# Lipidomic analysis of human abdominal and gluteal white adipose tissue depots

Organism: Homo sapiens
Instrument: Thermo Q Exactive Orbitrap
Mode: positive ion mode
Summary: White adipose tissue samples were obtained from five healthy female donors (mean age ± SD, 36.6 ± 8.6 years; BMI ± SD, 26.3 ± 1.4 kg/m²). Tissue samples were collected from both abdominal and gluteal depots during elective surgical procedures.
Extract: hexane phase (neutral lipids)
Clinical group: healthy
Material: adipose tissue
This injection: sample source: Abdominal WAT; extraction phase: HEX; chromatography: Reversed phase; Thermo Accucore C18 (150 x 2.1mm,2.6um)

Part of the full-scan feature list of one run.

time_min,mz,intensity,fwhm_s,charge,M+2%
19.89,596.4387,5.4e5,42,-,-
19.93,828.7477,7.0e5,13,-,-
19.98,855.6870,1.6e6,23,1,-
19.98,829.7310,7.2e5,13,-,-
19.98,297.2432,5.4e5,34,-,-
20.02,919.7174,1.7e6,52,1,-
20.02,819.7321,4.8e5,16,-,-
20.02,272.2591,4.2e5,50,-,-
20.06,804.7436,1.6e6,26,1,-
20.06,561.4892,1.1e6,21,-,-
20.06,907.7013,1.0e6,18,-,-
20.11,509.4575,1.5e6,26,1,-
20.11,792.7104,1.1e6,18,-,-
20.11,892.7933,8.9e5,21,-,-
20.11,974.8207,7.4e5,13,-,-
20.11,602.5241,6.6e5,10,-,-
20.11,327.3818,3.6e5,31,-,-
20.11,902.7346,3.5e5,13,-,-
20.11,408.3691,3.2e5,10,-,-
20.15,535.4732,1.7e6,21,1,-
20.15,933.7145,1.3e6,13,1,-
20.15,843.7452,9.1e5,10,-,-
20.15,587.5052,7.1e5,16,-,-
20.15,942.8135,6.6e5,18,-,-
20.19,829.6671,1.5e6,13,1,-
20.19,726.6996,1.2e6,10,-,-
20.19,395.3641,1.1e6,52,-,-
20.19,917.7572,6.7e5,13,-,-
20.24,916.7953,1.2e6,23,1,-
20.24,906.7947,9.3e5,21,-,-
20.24,488.3959,6.7e5,34,-,-
20.24,269.2117,6.2e5,34,-,-
20.24,793.7116,5.1e5,13,-,-
20.24,368.4258,4.2e5,23,-,-
20.24,279.2325,4.1e5,31,-,-
20.24,329.0053,3.0e5,16,-,-
20.28,537.4887,1.3e6,16,-,-
20.28,830.7592,1.1e6,18,-,-
20.28,920.7115,7.8e5,26,-,-
20.28,327.0783,3.9e5,34,-,-
20.32,828.7162,8.1e5,10,-,-
20.32,612.5574,5.3e5,29,-,-
20.46,849.5629,1.0e6,10,-,-
20.59,339.2901,4.0e5,37,-,-
20.63,549.4182,4.6e5,29,-,-
20.67,843.6881,1.3e6,29,1,-
20.67,805.7268,1.2e6,24,1,-
20.76,874.9505,1.5e6,34,-,-
20.76,830.7610,1.4e6,34,-,-
20.85,870.7045,1.2e6,18,-,-
20.85,263.2373,6.4e5,24,-,-
20.85,521.4575,6.0e5,21,-,-
20.89,901.7128,1.7e6,21,-,-
20.89,938.8162,1.6e6,18,1,-
20.89,818.7244,7.9e5,26,-,-
20.89,766.6922,7.0e5,29,-,-
20.94,817.6699,9.1e5,16,-,-
20.94,313.2743,7.7e5,37,-,-
20.94,859.7590,6.2e5,24,-,-
20.94,640.4642,5.1e5,16,-,-
20.94,272.2588,5.0e5,39,-,-
20.94,293.2116,3.0e5,29,-,-
20.98,921.7248,8.0e5,31,-,-
20.98,495.4418,6.5e5,16,-,-
21.02,808.7692,1.1e6,18,-,-
21.02,596.4380,5.2e5,37,-,-
21.02,355.2850,4.4e5,29,-,-
21.07,863.9024,1.4e6,10,-,-
21.07,845.7577,1.3e6,10,-,-
21.07,535.5099,7.8e5,21,1,-
21.07,547.4727,5.3e5,24,-,-
21.11,935.7296,1.7e6,13,1,-
21.11,589.5203,1.7e6,21,1,-
21.11,863.6788,1.3e6,10,-,-
21.11,919.7720,1.3e6,18,1,-
21.11,794.7237,1.1e6,42,1,-
21.11,884.8067,1.1e6,24,-,-
21.11,552.4124,5.1e5,42,-,-
21.11,628.5524,4.9e5,31,-,-
21.11,297.2431,4.7e5,26,-,-
21.11,269.2116,3.7e5,21,-,-
21.11,327.2534,3.2e5,18,-,-
21.11,284.3316,2.6e5,21,-,-
21.15,934.8221,1.2e6,13,1,-
21.15,947.7331,1.1e6,21,1,-
21.15,818.7615,8.5e5,13,-,-
21.15,565.5193,7.8e5,13,-,-
21.15,592.5393,5.8e5,8,-,-
21.15,482.4066,4.6e5,26,-,-
21.15,646.3812,3.5e5,18,-,-
21.15,544.4582,3.1e5,13,-,-
21.20,391.2849,1.7e6,24,-,-
21.20,961.7442,9.7e5,10,-,-
21.20,591.5355,7.3e5,21,-,-
21.20,516.4270,7.1e5,45,-,-
21.20,509.4942,6.8e5,11,-,-
21.20,279.2324,5.4e5,29,-,-
21.20,468.3910,3.7e5,10,-,-
21.20,251.0473,3.2e5,13,-,-
21.24,957.7892,9.7e5,10,-,-
